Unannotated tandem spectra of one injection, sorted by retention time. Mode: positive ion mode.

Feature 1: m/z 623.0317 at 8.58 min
LARGE, above 25% of base peak	623.0313; 540.0042; 477.9816
MEDIUM, 5-25%	558.0178; 475.9850; 455.9874; 415.9665; 413.9735; 393.9628; 162.0323

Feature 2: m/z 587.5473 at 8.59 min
LARGE, above 25% of base peak	587.5476
MEDIUM, 5-25%	184.9593; 176.0466; 133.9954
SMALL, below 5%	585.4174; 450.2111; 437.1883; 216.9079; 184.8696; 162.0288

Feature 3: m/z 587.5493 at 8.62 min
LARGE, above 25% of base peak	587.5472
MEDIUM, 5-25%	184.9606; 176.0460
SMALL, below 5%	585.3785; 365.1830; 236.1182; 190.0280; 140.0423; 133.9948; 80.9173

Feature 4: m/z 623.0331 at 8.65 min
LARGE, above 25% of base peak	623.0325; 540.0032; 477.9830
MEDIUM, 5-25%	558.0181; 541.0045; 475.9904; 455.9826; 413.9730; 393.9639; 176.0452

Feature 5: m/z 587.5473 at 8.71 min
LARGE, above 25% of base peak	587.5472
MEDIUM, 5-25%	283.2725; 184.9602; 176.0449
SMALL, below 5%	459.3280; 300.2924; 216.9082; 192.9878; 162.0300; 90.9515

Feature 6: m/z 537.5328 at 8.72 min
LARGE, above 25% of base peak	282.2668
MEDIUM, 5-25%	299.2941; 283.2714; 281.2831
SMALL, below 5%	537.5304; 300.2969

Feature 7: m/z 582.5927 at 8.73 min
LARGE, above 25% of base peak	299.2950; 282.2677; 281.2813
MEDIUM, 5-25%	538.5392; 537.5322; 300.2973; 283.2707; 176.0448; 162.0311
SMALL, below 5%	343.2115

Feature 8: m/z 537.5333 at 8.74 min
LARGE, above 25% of base peak	282.2673
MEDIUM, 5-25%	299.2935; 283.2708; 281.2820
SMALL, below 5%	537.5362; 300.3008; 176.0451

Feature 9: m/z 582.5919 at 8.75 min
LARGE, above 25% of base peak	299.2934; 282.2684
MEDIUM, 5-25%	538.5387; 537.5350; 300.2996; 283.2738; 281.2817; 184.9600; 176.0463
SMALL, below 5%	284.2716

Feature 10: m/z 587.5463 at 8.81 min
LARGE, above 25% of base peak	587.5495
MEDIUM, 5-25%	216.9063; 184.9613; 176.0448
SMALL, below 5%	437.1895; 338.0462; 324.0303; 191.0107; 162.0277; 133.9958

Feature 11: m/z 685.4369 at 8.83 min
LARGE, above 25% of base peak	685.4365; 683.4371
MEDIUM, 5-25%	184.9586; 176.0458; 162.0295
SMALL, below 5%	226.9276; 177.0506; 175.0179; 158.9430; 133.9948

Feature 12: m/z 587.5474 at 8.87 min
LARGE, above 25% of base peak	587.5487
MEDIUM, 5-25%	184.9593; 176.0482; 162.0284
SMALL, below 5%	585.5300; 346.9646; 339.1851; 315.1858; 176.0213; 133.9966

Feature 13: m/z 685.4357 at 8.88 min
LARGE, above 25% of base peak	685.4375; 683.4329
MEDIUM, 5-25%	184.9595; 176.0467; 162.0273; 158.9441; 133.9979
SMALL, below 5%	346.9628; 226.9350; 160.0121

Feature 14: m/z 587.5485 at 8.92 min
LARGE, above 25% of base peak	587.5477
MEDIUM, 5-25%	184.9615; 176.0457; 132.9636
SMALL, below 5%	585.4243; 338.0514; 216.9048; 192.9907; 162.0296; 133.9949

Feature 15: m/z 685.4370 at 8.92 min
LARGE, above 25% of base peak	685.4371; 683.4350
MEDIUM, 5-25%	346.9624; 282.2618; 176.0484; 162.0315; 160.0126; 133.9955
SMALL, below 5%	437.2118; 226.9364

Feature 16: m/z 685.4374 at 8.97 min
LARGE, above 25% of base peak	685.4399; 683.4349
MEDIUM, 5-25%	683.5950; 346.9646; 226.9407; 192.9904; 176.0473; 162.0298; 157.9993
SMALL, below 5%	623.0598

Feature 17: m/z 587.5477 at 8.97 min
LARGE, above 25% of base peak	587.5472
MEDIUM, 5-25%	459.3145; 184.9647; 176.0446; 162.0286; 133.9961; 123.0189
SMALL, below 5%	585.5529; 585.4809; 148.0119

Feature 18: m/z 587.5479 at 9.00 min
LARGE, above 25% of base peak	587.5506
MEDIUM, 5-25%	585.5336; 184.9643; 176.0459; 162.0292; 133.9964
SMALL, below 5%	585.4745; 437.1961; 218.0607; 216.9049

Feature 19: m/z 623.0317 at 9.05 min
LARGE, above 25% of base peak	623.0319; 558.0207; 540.0055; 477.9904
MEDIUM, 5-25%	475.9888; 455.9809; 415.9647; 393.9636; 176.0475; 162.0306

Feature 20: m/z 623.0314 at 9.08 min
LARGE, above 25% of base peak	623.0294; 558.0132; 540.0053; 477.9872
MEDIUM, 5-25%	541.0032; 475.9920; 455.9828; 413.9751; 393.9682; 331.9424

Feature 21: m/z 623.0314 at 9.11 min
LARGE, above 25% of base peak	623.0308; 540.0045
MEDIUM, 5-25%	558.0154; 477.9831; 475.9888; 455.9808; 415.9666; 413.9722; 393.9632; 331.9427

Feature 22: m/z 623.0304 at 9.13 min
LARGE, above 25% of base peak	623.0310; 558.0184; 540.0035; 477.9885
MEDIUM, 5-25%	541.0029; 475.9923; 455.9843; 415.9692; 413.9703; 393.9617

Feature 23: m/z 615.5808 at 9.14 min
LARGE, above 25% of base peak	615.5771
MEDIUM, 5-25%	226.9395; 176.0474
SMALL, below 5%	341.2031; 252.9552; 242.9231; 200.9350; 184.9638; 162.0297; 133.9953

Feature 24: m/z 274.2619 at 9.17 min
LARGE, above 25% of base peak	274.2605
MEDIUM, 5-25%	272.2494; 256.2523; 254.2282; 230.1230; 218.0972; 88.0494
SMALL, below 5%	257.2537; 150.0802; 105.0430

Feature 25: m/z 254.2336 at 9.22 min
LARGE, above 25% of base peak	212.2209
MEDIUM, 5-25%	254.2368; 213.2244; 184.8766; 128.1213; 123.0950; 97.0733; 95.0576; 86.0698; 67.0220

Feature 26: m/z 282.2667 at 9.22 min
LARGE, above 25% of base peak	282.2648; 241.2588; 240.2540
MEDIUM, 5-25%	165.1451; 114.1008; 109.0739; 97.0748; 95.0566; 83.0562; 69.0386

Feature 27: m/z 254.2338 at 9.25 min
LARGE, above 25% of base peak	212.2203
MEDIUM, 5-25%	254.2324; 213.2228; 210.2078; 172.0652; 142.1341; 97.0736; 95.0579; 86.0670; 69.0410

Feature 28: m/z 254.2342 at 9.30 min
LARGE, above 25% of base peak	212.2205
MEDIUM, 5-25%	254.2346; 224.8224; 213.2234; 123.0933; 115.9375; 97.0745; 83.0585; 69.0396

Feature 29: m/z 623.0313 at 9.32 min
LARGE, above 25% of base peak	623.0316; 558.0175; 540.0043; 477.9851
MEDIUM, 5-25%	541.0058; 475.9901; 455.9827; 415.9662; 413.9692; 393.9639

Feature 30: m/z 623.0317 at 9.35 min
LARGE, above 25% of base peak	623.0316; 558.0151; 540.0044; 477.9856
MEDIUM, 5-25%	541.0084; 475.9907; 455.9833; 415.9646; 413.9714; 393.9642

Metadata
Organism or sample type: Clavariadelphus occidentalis
Acquired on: impact HD
Run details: setting: wild collected, mushroom festival, rural; material: mushroom fruiting body tissue; extract: methanol
Title: Mount Pisgah Mushrooms 2019 Samples
Repository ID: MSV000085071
